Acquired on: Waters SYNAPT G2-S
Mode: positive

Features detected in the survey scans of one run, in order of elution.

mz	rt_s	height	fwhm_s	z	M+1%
176.938	810	7.5e2	40	-	-
139.964	815	8.5e2	31	-	-
192.921	819	1.0e3	51	-	-
102.013	819	8.2e2	20	-	-
115.980	819	7.3e2	25	-	-
111.969	823	1.5e3	31	-	-
160.965	823	9.9e2	25	-	-
186.957	823	9.3e2	28	-	-
196.411	823	7.3e2	16	-	-
280.866	823	6.3e2	24	-	-
131.951	827	2.0e3	36	-	-
172.977	827	1.8e3	41	-	-
101.940	827	1.6e3	43	-	-
247.892	827	1.5e3	41	-	-
201.888	827	1.5e3	31	-	-
196.912	827	1.4e3	52	-	-
392.814	827	1.1e3	31	-	-
135.993	827	1.1e3	39	-	-
279.865	827	1.1e3	28	-	-
219.898	827	1.0e3	44	-	-
246.862	827	8.4e2	36	-	-
217.860	827	8.2e2	28	-	-
100.933	827	7.8e2	36	-	-
258.886	827	7.4e2	36	-	-
290.860	827	5.5e2	20	-	-
114.972	830	2.8e3	43	-	-
181.933	830	1.7e3	59	-	-
275.889	830	1.5e3	44	-	-
145.930	830	1.3e3	43	-	-
303.884	830	1.2e3	31	-	-
218.868	830	9.2e2	33	-	-
276.884	830	9.1e2	47	-	-
411.755	830	8.9e2	39	-	-
453.784	830	5.0e2	24	-	-
307.860	835	1.4e3	56	-	-
124.956	835	1.3e3	43	-	-
234.863	835	1.3e3	28	-	-
149.908	835	8.2e2	31	-	-
260.889	835	4.6e2	24	-	-
216.934	835	3.1e2	24	-	-
194.929	838	7.3e2	39	-	-
197.905	838	7.0e2	16	-	-
127.974	838	4.0e2	36	-	-
142.931	838	2.9e2	28	-	-
409.759	838	2.0e2	20	-	-
192.949	843	2.1e3	51	-	-
213.923	843	1.0e3	60	-	-
286.920	843	8.5e2	63	-	-
367.831	843	6.8e2	16	-	-
250.954	843	5.4e2	44	-	-
193.947	843	3.6e2	13	-	-
226.965	843	2.7e2	47	-	-
227.952	843	2.5e2	44	-	-
326.866	843	1.9e2	47	-	-
177.921	843	1.6e2	23	-	-
255.945	846	4.9e2	51	-	-
310.939	846	2.7e2	36	-	-
445.804	846	2.7e2	23	-	-
206.949	846	2.5e2	36	-	-
308.869	846	2.4e2	36	-	-
408.855	846	2.2e2	20	-	-
252.897	846	2.2e2	36	-	-
386.837	846	2.0e2	36	-	-
197.917	846	2.0e2	40	-	-
202.894	846	2.0e2	39	-	-
369.831	846	2.0e2	20	-	-
334.822	846	1.8e2	24	-	-
140.970	846	1.7e2	47	-	-
273.887	851	4.8e2	28	-	-
321.887	851	3.9e2	24	-	-
269.875	851	2.9e2	31	-	-
234.943	851	2.8e2	16	-	-
183.961	851	1.9e2	36	-	-
209.928	855	2.0e3	80	-	-
288.919	855	2.8e2	28	-	-
429.236	855	1.7e2	28	-	-
379.786	855	1.2e2	23	-	-
289.913	858	2.6e2	36	-	-
224.907	858	2.3e2	28	-	-
407.824	858	2.1e2	20	-	-
387.820	858	1.8e2	34	-	-
238.934	863	2.8e2	36	-	-
234.935	863	1.6e2	32	-	-
193.934	871	3.3e2	21	-	-
214.922	871	3.2e2	23	-	-
125.072	874	1.9e2	24	-	-
197.928	874	1.4e2	36	-	-
